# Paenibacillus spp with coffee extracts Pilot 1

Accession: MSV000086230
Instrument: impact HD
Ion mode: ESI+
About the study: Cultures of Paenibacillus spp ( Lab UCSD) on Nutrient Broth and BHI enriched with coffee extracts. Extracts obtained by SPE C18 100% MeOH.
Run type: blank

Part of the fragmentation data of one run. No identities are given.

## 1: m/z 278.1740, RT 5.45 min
91.0148 35
105.0321 38
115.0212 13
117.0347 41
129.0360 20
148.9933 69
149.9993 9
155.0570 39
178.0533 13
179.0592 33
191.0607 100
192.0653 19
193.0755 11
203.0611 27
204.0690 38
205.0773 54
206.0780 9
217.0770 13
218.0874 61
219.0897 12
233.1126 46
276.2529 9

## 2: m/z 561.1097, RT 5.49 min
104.9573 5
186.9714 2
195.0639 6
196.0635 3
228.9632 3
264.9386 3
313.2837 2
559.3745 4
559.4164 12
559.5190 3
561.1094 100

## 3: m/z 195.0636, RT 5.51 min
83.0186 6
110.0354 26
123.0095 17
138.0349 100
139.0379 6
154.0444 5
195.0630 21

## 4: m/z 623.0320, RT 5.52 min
269.9196 4
287.9330 4
289.9284 7
290.9123 4
291.9233 4
329.9458 4
331.9418 10
351.9485 8
353.9443 4
393.9618 20
395.9568 4
413.9693 14
415.9645 13
455.9818 18
457.9769 5
475.9895 20
477.9846 34
540.0041 88
541.0070 11
558.0148 29
559.0196 4
623.0320 100

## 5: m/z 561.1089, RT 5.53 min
104.9547 3
128.9214 3
166.9817 2
186.9711 3
195.0664 3
254.9663 2
329.2305 2
411.0794 3
413.0767 2
519.2593 2
543.0888 2
559.4211 9
559.5152 5
561.1077 100

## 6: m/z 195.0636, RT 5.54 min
83.0196 7
109.0033 5
110.0354 23
123.0090 14
138.0349 100
139.0383 11
195.0633 29

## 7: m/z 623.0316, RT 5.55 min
269.9200 4
287.9323 5
289.9276 6
329.9454 4
331.9417 12
333.9399 4
351.9488 9
353.9458 4
393.9616 21
413.9688 15
415.9644 12
455.9825 18
457.9773 6
475.9901 21
477.9846 35
478.9813 4
540.0037 89
541.0059 11
558.0152 30
623.0326 100

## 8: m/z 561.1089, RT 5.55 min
104.9549 3
186.9760 2
195.0612 4
343.0130 2
411.0894 3
413.0846 2
519.2545 3
543.0957 2
559.4120 7
559.5135 2
561.1088 100

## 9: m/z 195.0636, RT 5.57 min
83.0191 9
110.0347 29
123.0091 16
138.0346 100
139.0367 7
154.0440 5
195.0635 27

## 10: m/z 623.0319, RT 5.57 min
269.9206 4
287.9324 5
289.9281 7
290.9114 4
331.9411 10
333.9381 4
351.9489 9
353.9454 4
393.9620 21
413.9697 13
415.9645 12
455.9813 21
457.9778 5
475.9883 20
477.9845 37
478.9837 4
540.0031 91
541.0046 11
558.0140 29
623.0314 100

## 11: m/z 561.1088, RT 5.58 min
104.9578 5
128.9164 2
176.0391 5
186.9724 3
195.0657 5
411.0937 3
519.2548 10
520.2736 3
559.1264 4
559.4200 9
559.5067 3
561.1079 100

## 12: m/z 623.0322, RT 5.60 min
287.9333 4
289.9287 6
331.9419 12
351.9494 8
353.9435 5
373.9542 4
393.9620 22
395.9582 4
413.9678 14
415.9641 14
455.9823 18
457.9797 7
475.9894 20
477.9842 38
540.0034 95
541.0051 10
558.0146 31
623.0314 100

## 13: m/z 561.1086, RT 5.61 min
104.9540 3
176.0378 6
186.9726 5
195.0611 4
225.0330 3
228.9589 3
267.2497 4
323.1632 3
343.0147 4
346.9542 3
412.0961 3
519.2559 11
558.4357 4
559.1223 4
559.4086 14
559.5111 8
561.1078 100

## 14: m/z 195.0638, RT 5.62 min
83.0195 7
109.0038 6
110.0354 22
123.0095 17
138.0349 100
139.0380 9
195.0639 26

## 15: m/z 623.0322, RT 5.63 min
125.9574 4
287.9330 4
289.9272 6
290.9118 4
291.9243 4
329.9451 5
331.9417 12
351.9493 8
353.9444 4
373.9555 4
393.9616 20
413.9690 13
415.9650 12
455.9812 17
457.9776 7
475.9894 21
477.9846 33
478.9849 4
540.0039 87
541.0058 10
558.0145 30
623.0313 100

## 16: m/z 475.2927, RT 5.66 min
251.0280 100
252.0314 13
269.0383 6
307.0956 88
308.0986 16
363.1616 66
364.1646 13
473.3404 7

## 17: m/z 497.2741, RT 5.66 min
104.9569 7
128.9204 2
166.9817 2
182.9240 3
184.8685 2
186.9706 10
200.9417 2
268.9848 3
301.1225 2
385.1489 3
441.2097 39
442.2077 7
443.2195 2
494.5648 8
495.5645 3
497.2760 100

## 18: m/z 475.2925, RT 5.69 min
251.0285 100
252.0320 11
307.0952 87
308.0979 18
363.1615 71
364.1652 16
419.2222 4
473.3404 13

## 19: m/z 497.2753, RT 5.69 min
104.9546 8
186.9694 9
195.0619 3
235.0317 3
264.9345 2
268.9791 2
309.1067 2
385.1474 7
415.2674 2
441.2093 38
442.2129 11
494.5572 9
497.2737 100

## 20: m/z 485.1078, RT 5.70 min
104.9556 8
167.0266 1
172.9530 3
186.9699 3
195.0651 1
223.0419 3
224.0442 1
225.0210 3
226.0198 2
227.0178 3
268.9783 2
283.0322 2
285.0025 1
299.0496 1
300.0473 1
301.0453 4
302.0515 2
357.0600 2
358.0531 1
483.3158 2
483.3563 2
485.1072 100

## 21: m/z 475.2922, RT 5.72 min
104.9547 6
223.0425 11
225.0216 16
251.0279 100
252.0325 13
299.0458 16
307.0950 78
308.0992 13
363.1610 65
364.1646 13
473.3409 17

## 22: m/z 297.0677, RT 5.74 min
73.0033 12
207.0092 7
225.0215 48
226.0217 8
227.0016 5
228.9858 4
248.9711 14
265.0019 31
266.0039 5
266.9826 82
267.9834 15
268.9777 12
281.0350 26
282.0381 6
283.0145 100
284.0143 21
285.0107 12

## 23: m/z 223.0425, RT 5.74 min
91.0171 6
150.9930 5
169.0080 19
188.9980 5
190.9764 57
191.9785 9
192.9743 4
196.9523 13
207.0100 57
208.0104 9
208.9895 100
209.9892 19
210.9865 8
214.9631 9

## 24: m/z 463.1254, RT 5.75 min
149.0152 5
167.0283 8
207.0098 10
223.0425 50
224.0432 12
225.0221 86
226.0228 19
227.0174 10
266.9815 5
281.0350 19
282.0360 5
283.0164 9
284.9948 13
299.0471 100
300.0476 27
301.0452 15
355.0592 7

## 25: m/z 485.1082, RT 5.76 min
104.9559 1
172.9538 1
186.9694 1
207.0100 1
209.0078 1
223.0425 2
224.0418 1
225.0230 3
226.0231 2
227.0199 4
228.0209 1
251.0239 1
252.0202 1
283.0309 1
299.0460 2
300.0489 2
301.0445 5
302.0461 1
485.1074 100

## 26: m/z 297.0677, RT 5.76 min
73.0032 13
91.0183 10
207.0098 5
223.0050 4
225.0224 42
226.0223 8
227.0013 9
248.9714 13
249.9722 4
265.0023 32
266.0032 7
266.9822 80
267.9821 22
268.9787 13
281.0345 25
282.0362 4
283.0147 100
284.0146 27
285.0108 17

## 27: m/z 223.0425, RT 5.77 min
73.0032 5
150.9944 8
169.0076 19
190.9762 56
191.9775 8
192.9756 6
196.9516 12
207.0089 51
208.0102 6
208.9891 100
209.9895 19
210.9871 9
214.9643 8

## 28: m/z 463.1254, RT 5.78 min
149.0150 5
167.0278 9
207.0094 10
223.0425 50
224.0432 10
225.0222 87
226.0229 18
227.0169 10
266.9823 4
281.0352 17
282.0352 5
283.0163 9
284.9947 13
299.0469 100
300.0478 27
301.0454 15
355.0582 7

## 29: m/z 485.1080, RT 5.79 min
104.9558 2
186.9703 2
207.0097 1
209.0087 1
223.0423 2
224.0425 1
225.0235 4
226.0244 2
227.0191 4
228.0199 1
251.0250 1
261.0250 1
283.0327 1
284.0247 1
286.9924 1
299.0491 2
300.0480 3
301.0451 4
302.0449 2
303.0401 1
357.0568 1
485.1071 100

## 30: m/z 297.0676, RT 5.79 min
73.0032 12
91.0179 9
207.0096 6
223.0070 6
225.0219 46
226.0213 10
227.0019 9
228.9820 5
248.9693 17
265.0023 32
266.0016 9
266.9816 73
267.9813 17
268.9820 14
281.0331 17
282.0344 5
283.0148 100
284.0141 22
285.0089 13

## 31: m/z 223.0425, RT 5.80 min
132.9804 6
167.0273 4
169.0081 16
170.9884 5
190.9770 45
191.9777 5
192.9718 5
196.9495 15
198.9672 6
207.0089 41
208.0081 8
208.9883 100
209.9873 13
210.9837 9
214.9656 10

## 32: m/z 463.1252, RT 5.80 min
149.0154 4
167.0279 8
207.0093 10
223.0423 51
224.0427 10
225.0222 97
226.0227 19
227.0170 11
266.9825 5
281.0342 17
282.0356 5
283.0162 11
284.9941 12
285.9957 4
297.0665 4
299.0471 100
300.0474 27
301.0450 15
355.0594 6

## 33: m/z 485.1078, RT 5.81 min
104.9552 30
128.9196 6
172.9533 5
176.0393 3
186.9691 24
224.0450 5
225.0255 9
226.0196 3
227.0161 6
254.9616 4
283.2520 5
299.0489 3
301.0455 4
483.3070 4
485.1066 100

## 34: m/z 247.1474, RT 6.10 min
80.9049 4
83.0180 5
107.0232 12
120.0465 5
124.0532 100
125.0561 7
148.0574 28
154.0422 7
165.0848 10

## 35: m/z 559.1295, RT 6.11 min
73.0032 1
223.0432 3
224.0434 1
225.0244 2
226.0232 1
227.0181 2
228.9613 1
284.9966 1
285.9943 1
286.9917 2
287.9911 1
299.0486 2
300.0482 1
301.0453 3
302.0459 1
355.0573 2
356.0601 2
357.0573 4
358.0584 2
359.0546 1
557.4350 1
559.1293 100

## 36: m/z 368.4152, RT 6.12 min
73.0036 8
91.0168 5
149.0149 3
167.0287 6
169.0080 3
225.0212 4
250.9477 3
266.9821 15
267.9850 2
268.9627 20
269.9639 2
281.0349 3
283.0128 8
284.9938 48
285.9951 6
299.0473 23
300.0508 3
303.0054 10
324.3105 2
355.0584 3
368.4151 100

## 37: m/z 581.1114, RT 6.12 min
136.9688 28
149.0141 16
167.0271 20
210.9954 18
225.0210 7
281.0355 11
285.0228 12
299.0468 55
301.0451 12
344.9636 15
359.0183 7
359.0445 16
415.0284 9
467.0955 32
468.0980 18
469.0954 7
541.1190 100
542.1192 60
543.1177 40
544.1158 13
579.4957 7
581.1164 7

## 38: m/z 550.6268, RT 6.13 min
73.0035 10
91.0178 7
167.0277 6
207.0090 5
223.0424 85
224.0433 8
225.0219 65
226.0226 6
266.9817 9
268.9619 7
281.0349 15
284.9935 57
285.9946 7
299.0470 79
300.0483 8
303.0056 12
355.0588 90
356.0594 15
359.0191 6
371.0907 11
373.0713 5
550.6259 100

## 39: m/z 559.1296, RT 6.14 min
73.0034 1
223.0429 4
224.0432 2
225.0253 4
226.0228 1
227.0204 3
268.9790 1
281.0350 1
283.0339 1
284.9943 2
285.9940 1
286.9916 4
299.0475 4
300.0491 2
301.0447 5
302.0462 1
355.0578 2
356.0582 2
357.0561 6
358.0566 2
373.0882 1
559.1285 100

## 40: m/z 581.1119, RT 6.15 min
136.9695 38
149.0147 13
167.0279 17
210.9966 19
281.0329 7
285.0213 13
299.0468 39
300.0472 9
301.0455 6
344.9661 11
359.0471 18
360.0445 5
415.0296 6
467.0974 26
468.1002 14
469.0927 7
541.1176 100
542.1189 52
543.1172 35
544.1169 8
579.4929 5
581.1073 8

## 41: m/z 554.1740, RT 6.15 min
73.0033 9
207.0094 6
223.0425 89
224.0437 18
225.0222 65
226.0230 14
227.0179 6
266.9822 11
281.0354 15
284.9942 56
285.9940 14
286.9917 9
299.0468 83
300.0477 23
301.0456 13
303.0066 11
355.0584 100
356.0594 34
357.0572 20
359.0179 8
371.0902 11
551.6300 10

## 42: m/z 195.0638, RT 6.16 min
83.0192 11
98.0200 6
110.0348 31
111.0393 5
123.0088 20
138.0349 100
139.0380 12
154.0446 6
195.0624 34

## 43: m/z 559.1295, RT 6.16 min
73.0037 1
223.0423 5
224.0438 2
225.0274 3
225.0351 4
226.0230 2
227.0196 3
284.9941 2
285.9943 2
286.9920 3
287.9930 1
299.0479 3
300.0468 2
301.0458 5
302.0450 1
305.0034 1
355.0589 2
356.0594 2
357.0572 6
358.0579 2
359.0543 1
559.1291 100

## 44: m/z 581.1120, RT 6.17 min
136.9689 35
149.0148 11
167.0289 17
210.9969 23
239.0750 7
281.0355 8
285.0215 10
299.0469 36
300.0489 11
301.0437 6
344.9652 10
359.0450 14
415.0297 7
433.0701 5
467.0962 28
468.0976 13
469.0955 10
541.1185 100
542.1190 46
543.1156 33
544.1154 11
581.1088 9

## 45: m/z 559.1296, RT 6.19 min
73.0035 1
91.0181 1
223.0423 5
224.0442 3
225.0253 4
226.0229 2
227.0198 3
268.9781 1
283.0322 1
284.9942 3
285.9947 2
286.9911 4
299.0473 3
300.0468 3
301.0454 5
302.0455 1
355.0592 2
356.0591 2
357.0568 7
358.0579 2
373.0873 1
559.1286 100

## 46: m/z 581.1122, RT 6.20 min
136.9690 26
149.0146 11
167.0277 15
210.9964 18
281.0349 6
285.0229 13
299.0461 40
300.0474 11
301.0443 7
301.1975 7
344.9622 8
359.0424 16
360.0451 6
433.0677 8
467.0967 27
468.0969 10
469.0968 9
541.1174 100
542.1189 52
543.1161 36
544.1213 11
581.1097 10

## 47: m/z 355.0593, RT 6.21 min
73.0036 41
74.0047 5
91.0188 25
104.9544 9
195.0642 7
250.9526 8
266.9802 34
268.9622 53
269.9634 8
270.9590 9
284.9946 100
285.9969 21
286.9901 18
303.0057 21
355.0565 6

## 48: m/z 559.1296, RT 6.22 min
73.0029 1
223.0429 6
224.0441 3
225.0373 4
226.0234 2
227.0201 3
228.0188 1
228.9627 1
268.9753 1
283.0322 1
284.9947 4
285.9940 2
286.9915 4
299.0477 4
300.0476 3
301.0449 5
302.0443 1
355.0581 2
356.0591 2
357.0564 5
358.0571 2
559.1286 100

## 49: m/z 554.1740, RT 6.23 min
73.0041 7
91.0177 6
223.0426 70
224.0429 17
225.0217 68
226.0229 11
228.9641 7
266.9805 8
281.0349 13
284.9928 60
285.9943 15
299.0465 77
300.0480 24
301.0455 15
303.0063 15
355.0583 83
356.0596 21
357.0580 16
359.0146 8
550.6246 33
551.6295 100
552.6335 23

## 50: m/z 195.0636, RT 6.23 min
83.0187 8
110.0352 30
123.0094 12
138.0347 100
139.0362 9
195.0633 27

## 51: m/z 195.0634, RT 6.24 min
83.0196 8
109.0046 4
110.0354 27
123.0089 9
138.0346 100
139.0380 7
195.0630 22

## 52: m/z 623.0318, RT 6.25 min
125.9579 5
228.9617 6
287.9321 5
289.9276 8
290.9125 5
291.9228 5
331.9408 15
351.9499 9
353.9452 7
393.9624 24
413.9681 15
415.9651 13
455.9818 20
457.9775 8
475.9890 24
477.9834 40
540.0035 99
541.0065 12
558.0145 35
559.0171 5
620.4398 5
623.0311 100

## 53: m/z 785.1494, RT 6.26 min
186.9707 2
228.9637 6
244.9358 2
266.8735 1
268.9805 2
359.0209 1
559.1274 2
620.0980 2
699.0525 2
719.5404 2
781.5298 5
781.6279 2
782.5498 4
782.6246 2
783.6338 3
785.1505 100

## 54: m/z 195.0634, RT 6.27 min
83.0187 7
110.0350 23
123.0091 16
138.0345 100
139.0382 12
195.0634 26

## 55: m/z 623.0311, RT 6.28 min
228.9629 6
287.9317 4
289.9279 7
329.9442 5
331.9412 10
351.9484 9
353.9443 6
373.9534 4
393.9612 25
395.9570 5
413.9676 13
415.9653 13
455.9823 19
457.9771 7
475.9878 23
477.9846 39
540.0033 100
541.0048 13
558.0153 30
619.4397 4
620.4395 5
623.0316 99

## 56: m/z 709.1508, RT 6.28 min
104.9536 1
214.9457 1
223.0420 1
228.9611 4
286.9915 1
299.0479 1
309.2657 1
311.2786 1
355.0614 1
356.0565 1
357.0635 1
361.0187 1
362.0167 1
559.1270 1
560.1357 1
561.1331 1
705.5231 2
706.5135 2
707.1692 1
707.4944 12
707.6141 1
709.1489 100

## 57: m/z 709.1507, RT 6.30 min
188.9415 1
195.0649 1
214.9443 1
223.0419 1
224.0418 1
225.0225 1
228.9624 3
299.0487 1
300.0466 1
301.0433 1
311.2809 1
355.0569 1
357.0572 1
358.0614 1
431.0783 1
559.1336 1
561.1249 1
705.5100 1
706.5135 1
707.1617 1
707.4915 7
709.1507 100

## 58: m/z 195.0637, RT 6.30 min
83.0200 7
109.0027 4
110.0354 25
123.0092 13
138.0346 100
139.0371 8
195.0635 30

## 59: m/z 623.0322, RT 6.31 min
228.9617 8
269.9206 4
287.9300 4
289.9282 6
331.9419 10
333.9368 5
351.9491 9
353.9455 4
393.9615 24
413.9684 14
415.9637 11
455.9816 19
457.9792 6
475.9876 20
477.9841 37
478.9843 5
540.0034 95
541.0048 9
558.0143 29
619.4383 4
620.4396 6
623.0312 100

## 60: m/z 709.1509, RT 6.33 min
104.9553 1
186.9694 1
214.9423 1
223.0410 1
224.0423 1
226.0270 1
228.9628 4
299.0501 1
300.0479 1
301.0442 1
309.2668 1
311.2775 1
355.0580 1
356.0617 1
357.0576 2
559.1270 1
691.1331 1
705.5261 1
706.4786 1
707.1803 1
707.4938 6
709.1503 100
